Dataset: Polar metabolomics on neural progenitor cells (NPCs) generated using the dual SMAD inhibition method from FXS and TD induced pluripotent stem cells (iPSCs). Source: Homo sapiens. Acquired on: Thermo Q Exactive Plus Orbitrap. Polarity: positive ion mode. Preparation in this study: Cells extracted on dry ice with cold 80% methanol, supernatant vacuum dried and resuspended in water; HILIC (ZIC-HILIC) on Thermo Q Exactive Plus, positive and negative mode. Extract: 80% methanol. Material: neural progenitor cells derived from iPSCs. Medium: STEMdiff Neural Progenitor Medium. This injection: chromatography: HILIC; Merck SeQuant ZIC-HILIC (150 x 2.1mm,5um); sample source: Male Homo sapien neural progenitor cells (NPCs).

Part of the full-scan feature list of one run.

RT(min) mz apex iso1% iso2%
5.24 241.184 5.5e4 - -
5.24 127.123 5.4e4 - -
5.24 493.306 5.3e4 - -
5.24 147.055 5.3e4 - -
5.24 93.041 4.6e4 - -
5.24 195.138 4.5e4 - -
5.24 227.139 4.5e4 - -
5.24 234.056 4.5e4 - -
5.24 275.067 3.6e4 - -
5.27 253.085 2.2e5 - -
5.27 302.123 1.4e5 - -
5.27 370.233 1.2e5 - -
5.27 236.124 1.1e5 - -
5.27 544.457 9.6e4 - -
5.27 326.192 8.6e4 - -
5.27 329.142 8.0e4 - -
5.27 193.064 7.1e4 - -
5.27 139.050 7.0e4 - -
5.27 141.077 6.9e4 - -
5.27 416.373 6.8e4 - -
5.27 187.108 6.6e4 - -
5.27 112.076 6.5e4 - -
5.27 87.094 6.5e4 - -
5.27 169.097 6.2e4 - -
5.27 181.108 5.3e4 - -
5.27 89.060 5.0e4 - -
5.27 131.367 4.5e4 - -
5.27 204.087 4.2e4 - -
5.29 176.066 5.2e5 - -
5.29 89.108 3.9e5 - -
5.29 173.129 2.9e5 - -
5.29 221.092 7.8e4 - -
5.29 348.174 7.6e4 - -
5.29 173.165 7.1e4 - -
5.31 210.079 1.4e5 - -
5.31 168.077 1.4e5 - -
5.31 257.057 1.2e5 - -
5.31 353.209 7.3e4 - -
5.31 332.145 6.4e4 - -
5.31 226.180 4.6e4 - -
5.34 146.165 4.3e5 - -
5.34 97.992 7.5e4 - -
5.34 212.164 7.3e4 - -
5.34 531.408 6.9e4 - -
5.34 273.030 5.6e4 - -
5.34 150.091 5.2e4 - -
5.36 132.089 1.5e5 - -
5.36 88.048 8.8e4 - -
5.36 125.038 8.2e4 - -
5.36 172.146 6.3e4 - -
5.39 521.170 4.3e5 - -
5.39 263.084 4.1e5 - -
5.39 479.178 3.3e5 - -
5.39 279.059 2.9e5 - -
5.39 278.065 2.7e5 - -
5.39 147.076 9.7e4 - -
5.41 74.061 5.4e5 - -
5.41 759.267 3.9e5 - -
5.41 328.210 2.8e5 - -
5.41 264.155 2.4e5 - -
5.43 156.077 3.5e5 - -
5.43 516.163 2.2e5 - -
5.43 91.030 1.5e5 - -
5.46 184.060 5.9e5 - -
5.46 202.071 3.8e5 - -
5.46 400.174 3.0e5 - -
5.46 117.102 2.5e5 - -
5.46 81.920 2.3e5 - -
5.46 409.211 2.0e5 - -
5.46 76.076 1.9e5 - -
5.48 436.186 5.9e5 - -
5.48 977.381 4.8e5 - -
5.48 130.086 3.0e5 - -
5.48 201.087 2.6e5 - -
5.48 199.084 2.3e5 - -
5.50 129.139 3.5e5 - -
5.50 194.085 2.3e5 - -
5.50 79.477 2.2e5 - -
5.53 372.196 3.4e5 - -
5.53 200.184 3.0e5 - -
5.53 152.082 3.0e5 - -
5.53 74.060 2.5e5 - -
5.53 81.976 2.2e5 - -
5.55 477.250 6.2e5 - -
5.55 481.195 4.8e5 - -
5.55 85.029 4.5e5 - -
5.55 472.178 3.2e5 - -
5.57 119.300 5.8e5 - -
5.57 79.478 4.5e5 - -
5.60 242.098 4.9e5 - -
5.60 70.065 2.0e5 - -
5.62 326.174 3.4e5 - -
5.64 297.159 5.9e5 - -
5.64 221.095 4.3e5 - -
5.64 451.197 3.4e5 - -
5.69 215.154 5.4e5 - -
5.69 516.163 2.8e5 - -
5.71 726.789 3.8e5 69 -
5.71 239.051 2.0e5 - -
5.76 607.238 5.3e5 54 -
5.76 328.209 3.2e5 - -
5.76 101.071 2.8e5 - -
5.76 81.920 2.4e5 - -
5.76 978.384 2.2e5 - -
5.76 488.189 1.9e5 - -
5.78 280.139 2.3e5 - -
5.78 269.099 1.7e5 - -
5.78 128.107 1.5e5 - -
5.78 452.189 1.3e5 - -
5.78 532.439 1.3e5 - -
5.78 161.111 7.9e4 - -
5.81 759.267 3.2e5 - -
5.81 102.055 3.2e5 - -
5.81 753.254 3.0e5 - -
5.81 239.148 2.8e5 - -
5.81 228.232 2.2e5 - -
5.81 517.158 1.6e5 - -
5.81 360.179 1.5e5 - -
5.83 176.038 5.4e5 - -
5.83 126.066 2.5e5 - -
5.83 311.164 2.1e5 - -
5.83 710.274 1.7e5 - -
5.83 144.102 1.6e5 - -
5.83 129.066 1.5e5 - -
5.83 163.075 1.3e5 - -
5.83 146.060 1.2e5 - -
5.83 329.202 9.5e4 - -
5.83 237.091 9.0e4 - -
5.83 101.060 7.9e4 - -
5.86 302.114 5.6e5 - -
5.86 379.238 5.0e5 - -
5.86 172.060 3.2e5 - -
5.86 472.176 2.3e5 - -
5.86 601.334 2.1e5 34 -
5.86 158.027 2.1e5 - -
5.86 132.089 1.3e5 - -
5.86 302.102 1.3e5 - -
5.86 304.300 1.3e5 - -
5.86 516.426 8.6e4 - -
5.86 118.123 8.5e4 - -
5.86 190.050 7.1e4 - -
5.86 130.032 5.6e4 - -
5.88 521.170 3.1e5 - -
5.88 220.118 1.3e5 - -
5.88 315.272 8.9e4 - -
5.88 135.067 8.2e4 - -
5.88 112.076 7.2e4 - -
5.88 142.061 6.1e4 - -
5.88 494.158 5.2e4 - -
5.88 152.071 5.2e4 - -
5.88 99.067 5.0e4 - -
5.90 106.050 3.9e5 - -
5.90 109.076 3.5e5 - -
5.90 119.086 2.7e5 - -
5.90 284.207 2.0e5 - -
5.90 279.093 1.6e5 - -
5.90 118.065 1.5e5 - -
5.90 298.347 1.4e5 - -
5.90 125.108 1.3e5 - -
5.90 543.151 1.2e5 - -
5.90 87.056 1.2e5 - -
5.90 135.092 8.9e4 - -
5.90 156.138 8.6e4 - -
5.90 193.134 8.1e4 - -
5.90 193.108 7.5e4 - -
5.90 165.077 7.1e4 - -
5.90 270.218 6.4e4 - -
5.90 137.107 6.3e4 - -
5.90 238.180 6.2e4 - -
5.90 324.096 5.6e4 - -
5.93 127.087 4.5e5 - -
5.93 139.050 3.8e5 - -
5.93 211.069 2.0e5 - -
5.93 299.044 1.7e5 - -
5.93 471.206 9.2e4 - -
5.93 110.060 7.9e4 - -
5.93 160.097 7.1e4 - -
5.93 301.068 7.0e4 - -
5.93 105.045 6.0e4 - -
5.93 98.080 5.1e4 - -
5.93 232.169 4.9e4 - -
5.93 211.133 4.6e4 - -
5.95 192.024 2.3e5 - -
5.95 323.062 1.1e5 - -
5.97 251.070 1.0e5 - -
5.97 312.167 5.5e4 - -
5.97 201.123 5.3e4 - -
6.00 172.116 2.6e5 - -
6.00 186.076 2.3e5 - -
6.00 128.082 9.0e4 - -
6.00 258.108 6.7e4 - -
6.00 322.187 4.6e4 - -
6.02 112.051 5.3e5 - -
6.02 205.082 3.4e5 - -
6.02 227.064 2.7e5 - -
6.02 188.055 8.8e4 - -
6.02 482.192 7.6e4 - -
6.02 164.115 5.2e4 - -
6.02 267.155 5.2e4 - -
6.02 134.118 4.4e4 - -
